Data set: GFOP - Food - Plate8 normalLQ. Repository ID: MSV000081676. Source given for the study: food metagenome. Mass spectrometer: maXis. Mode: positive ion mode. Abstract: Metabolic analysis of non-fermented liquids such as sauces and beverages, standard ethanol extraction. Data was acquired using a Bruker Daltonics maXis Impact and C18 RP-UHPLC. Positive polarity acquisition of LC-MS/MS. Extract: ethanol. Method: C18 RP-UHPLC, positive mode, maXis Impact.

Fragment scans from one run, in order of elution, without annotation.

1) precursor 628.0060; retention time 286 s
m/z 87.0413, h 1427
m/z 89.0564, h 6333
m/z 131.0645, h 895
m/z 133.0800, h 10000
m/z 137.0538, h 862
m/z 155.0630, h 913
m/z 177.1041, h 3752
m/z 481.2400, h 1005
m/z 525.2611, h 1111
m/z 569.2862, h 1048

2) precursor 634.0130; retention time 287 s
m/z 87.0406, h 1360
m/z 89.0566, h 5977
m/z 133.0801, h 10000
m/z 177.1043, h 3838
m/z 393.1901, h 978
m/z 437.2162, h 1240
m/z 481.2388, h 1869
m/z 525.2638, h 2090
m/z 569.2872, h 1981
m/z 613.3087, h 1522

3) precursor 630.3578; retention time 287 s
m/z 87.0410, h 1604
m/z 89.0565, h 5454
m/z 111.0390, h 726
m/z 113.0553, h 884
m/z 133.0800, h 10000
m/z 137.0534, h 770
m/z 177.1047, h 3713
m/z 481.2391, h 925
m/z 525.2650, h 1180
m/z 569.2870, h 1285

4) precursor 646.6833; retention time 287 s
m/z 89.0565, h 5000
m/z 133.0797, h 10000
m/z 177.1043, h 4397
m/z 221.1268, h 966
m/z 393.1908, h 959
m/z 437.2142, h 1376
m/z 481.2397, h 1669
m/z 525.2634, h 2063
m/z 569.2877, h 2007
m/z 613.3116, h 1368

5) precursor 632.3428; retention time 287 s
m/z 87.0412, h 1471
m/z 89.0565, h 5244
m/z 133.0802, h 10000
m/z 137.0530, h 975
m/z 177.1033, h 3542
m/z 437.2148, h 961
m/z 481.2379, h 1255
m/z 525.2608, h 1509
m/z 569.2869, h 1564
m/z 613.3096, h 1205

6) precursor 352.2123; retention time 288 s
m/z 174.0847, h 4819
m/z 188.0996, h 3613
m/z 201.1062, h 4863
m/z 202.1141, h 9067
m/z 216.1292, h 3616
m/z 226.1133, h 5869
m/z 254.1434, h 4229
m/z 268.1576, h 3894
m/z 294.1735, h 4331
m/z 352.2126, h 10000

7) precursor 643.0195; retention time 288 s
m/z 87.0415, h 1187
m/z 89.0568, h 6245
m/z 113.0553, h 1055
m/z 131.0647, h 1112
m/z 133.0808, h 10000
m/z 155.0633, h 914
m/z 177.1048, h 3650
m/z 525.2664, h 1060
m/z 569.2903, h 1326
m/z 613.3145, h 926

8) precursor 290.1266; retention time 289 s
m/z 198.0831, h 2340
m/z 200.0986, h 6274
m/z 201.1033, h 989
m/z 216.0929, h 10000
m/z 217.0961, h 1209
m/z 230.1080, h 561
m/z 242.0708, h 767
m/z 244.0863, h 568
m/z 245.0937, h 1089
m/z 260.0802, h 2157

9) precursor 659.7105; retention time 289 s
m/z 87.0411, h 1046
m/z 89.0569, h 5303
m/z 131.0653, h 956
m/z 133.0806, h 10000
m/z 177.1050, h 3794
m/z 437.2159, h 1130
m/z 481.2418, h 1488
m/z 525.2646, h 1788
m/z 569.2897, h 1543
m/z 613.3137, h 1305

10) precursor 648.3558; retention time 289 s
m/z 87.0417, h 1364
m/z 89.0566, h 6455
m/z 133.0809, h 10000
m/z 177.1049, h 3762
m/z 393.1933, h 1459
m/z 437.2169, h 2074
m/z 481.2424, h 1702
m/z 525.2646, h 1987
m/z 569.2890, h 2148
m/z 613.3145, h 1512

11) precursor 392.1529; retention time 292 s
m/z 145.0501, h 8071
m/z 173.0823, h 1835
m/z 203.0386, h 1348
m/z 218.0649, h 2338
m/z 220.0796, h 1514
m/z 305.1284, h 1107
m/z 319.1068, h 1283
m/z 333.1231, h 10000
m/z 334.1309, h 7100
m/z 335.1361, h 1831

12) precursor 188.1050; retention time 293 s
m/z 144.0797, h 1154
m/z 145.0869, h 10000
m/z 146.0913, h 894
m/z 160.0741, h 792
m/z 173.0814, h 1473
m/z 174.0888, h 662

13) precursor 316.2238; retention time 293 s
m/z 202.1187, h 1565
m/z 218.1522, h 5684
m/z 230.0629, h 1823
m/z 255.0665, h 1672
m/z 258.0570, h 1664
m/z 260.1616, h 3750
m/z 273.0778, h 7153
m/z 301.0736, h 10000
m/z 302.0768, h 1923
m/z 316.2243, h 1454

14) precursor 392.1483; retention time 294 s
m/z 145.0477, h 2888
m/z 150.0894, h 746
m/z 173.0785, h 459
m/z 178.1207, h 10000
m/z 179.1249, h 615
m/z 202.1202, h 1545
m/z 218.0602, h 405
m/z 220.0765, h 449

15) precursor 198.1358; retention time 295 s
m/z 109.0509, h 3203
m/z 122.0583, h 3428
m/z 134.0583, h 3765
m/z 148.0731, h 2139
m/z 149.0808, h 5645
m/z 150.0889, h 5786
m/z 159.0661, h 2612
m/z 160.0735, h 5171
m/z 174.0889, h 10000
m/z 178.1204, h 4507

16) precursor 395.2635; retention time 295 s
m/z 150.0891, h 699
m/z 178.1203, h 10000
m/z 179.1241, h 1293
m/z 202.1197, h 1371

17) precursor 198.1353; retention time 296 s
m/z 109.0508, h 3608
m/z 122.0592, h 3044
m/z 134.0577, h 2947
m/z 149.0813, h 6543
m/z 150.0881, h 5933
m/z 159.0667, h 2722
m/z 160.0728, h 4233
m/z 174.0892, h 10000
m/z 178.1200, h 3806
m/z 188.1040, h 2147

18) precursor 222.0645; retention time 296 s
m/z 144.0786, h 5327
m/z 145.0829, h 457
m/z 164.1043, h 406
m/z 172.0730, h 1890
m/z 179.0469, h 10000
m/z 180.0511, h 742
m/z 181.0439, h 2712
m/z 207.0413, h 3206
m/z 209.0372, h 834

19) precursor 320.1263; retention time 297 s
m/z 174.0886, h 10000
m/z 176.1037, h 2495
m/z 189.0755, h 3232
m/z 190.0817, h 3394
m/z 204.0980, h 3210
m/z 205.0527, h 6597
m/z 206.0578, h 2185
m/z 212.1043, h 1863
m/z 232.0752, h 2161
m/z 274.0850, h 2323

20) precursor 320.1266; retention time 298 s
m/z 174.0882, h 10000
m/z 176.1047, h 2515
m/z 189.0750, h 3298
m/z 190.0826, h 2668
m/z 204.0988, h 3320
m/z 205.0523, h 5771
m/z 206.0583, h 2681
m/z 212.1029, h 2468
m/z 232.0755, h 2710
m/z 274.0850, h 3127

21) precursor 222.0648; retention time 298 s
m/z 108.0798, h 1072
m/z 135.0658, h 1260
m/z 136.0727, h 3794
m/z 144.0789, h 4287
m/z 164.1035, h 7192
m/z 165.1041, h 1417
m/z 172.0748, h 1732
m/z 179.0486, h 10000
m/z 181.0449, h 2788
m/z 207.0400, h 2620

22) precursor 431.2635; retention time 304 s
m/z 240.1352, h 528
m/z 296.1626, h 599
m/z 331.1429, h 528
m/z 346.1640, h 612
m/z 402.2229, h 908
m/z 403.2272, h 604
m/z 416.1468, h 399
m/z 417.1031, h 2393
m/z 429.2395, h 856
m/z 431.2640, h 10000

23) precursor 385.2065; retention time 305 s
m/z 122.0593, h 798
m/z 174.0887, h 624
m/z 202.1196, h 10000
m/z 203.1231, h 1256
m/z 218.1513, h 6021
m/z 219.1517, h 712
m/z 230.1484, h 723
m/z 352.1743, h 429

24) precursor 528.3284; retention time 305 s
m/z 87.0407, h 658
m/z 89.0611, h 725
m/z 122.0717, h 1349
m/z 133.0835, h 2061
m/z 229.1401, h 10000
m/z 230.1458, h 1765
m/z 273.1645, h 799
m/z 361.2101, h 658
m/z 493.2916, h 671
m/z 525.2781, h 1295

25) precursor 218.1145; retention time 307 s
m/z 135.0641, h 836
m/z 136.0746, h 839
m/z 160.0749, h 801
m/z 164.1053, h 2358
m/z 173.0791, h 847
m/z 174.0915, h 640
m/z 186.0520, h 1638
m/z 188.0679, h 10000
m/z 188.1042, h 1353
m/z 189.0687, h 938

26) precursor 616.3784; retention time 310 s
m/z 89.0581, h 1486
m/z 133.0825, h 2455
m/z 229.1403, h 10000
m/z 317.1935, h 2139
m/z 415.9666, h 1591
m/z 455.9802, h 1654
m/z 475.9875, h 3040
m/z 477.9814, h 3721
m/z 539.9960, h 7695
m/z 558.0078, h 3345

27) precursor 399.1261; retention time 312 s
m/z 143.1057, h 10000
m/z 280.1307, h 5632
m/z 306.1061, h 4049
m/z 310.1047, h 4365
m/z 312.1203, h 7926
m/z 324.1213, h 4049
m/z 352.1531, h 6000
m/z 354.1652, h 8313
m/z 368.1103, h 5902
m/z 380.1485, h 4561

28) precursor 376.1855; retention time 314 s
m/z 333.1325, h 653
m/z 346.1383, h 1147
m/z 361.1620, h 10000
m/z 362.1657, h 2405
m/z 376.1855, h 7710

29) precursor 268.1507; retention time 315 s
m/z 134.0947, h 1238
m/z 148.0732, h 1503
m/z 151.0953, h 980
m/z 162.0895, h 7603
m/z 163.0920, h 655
m/z 179.0928, h 876
m/z 190.0838, h 10000
m/z 191.0867, h 968
m/z 194.1145, h 2192
m/z 223.0956, h 722

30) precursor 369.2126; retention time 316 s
m/z 134.0590, h 1665
m/z 152.0688, h 3140
m/z 174.0891, h 422
m/z 202.1201, h 8857
m/z 203.1238, h 1158
m/z 218.1510, h 10000
m/z 219.1546, h 1378
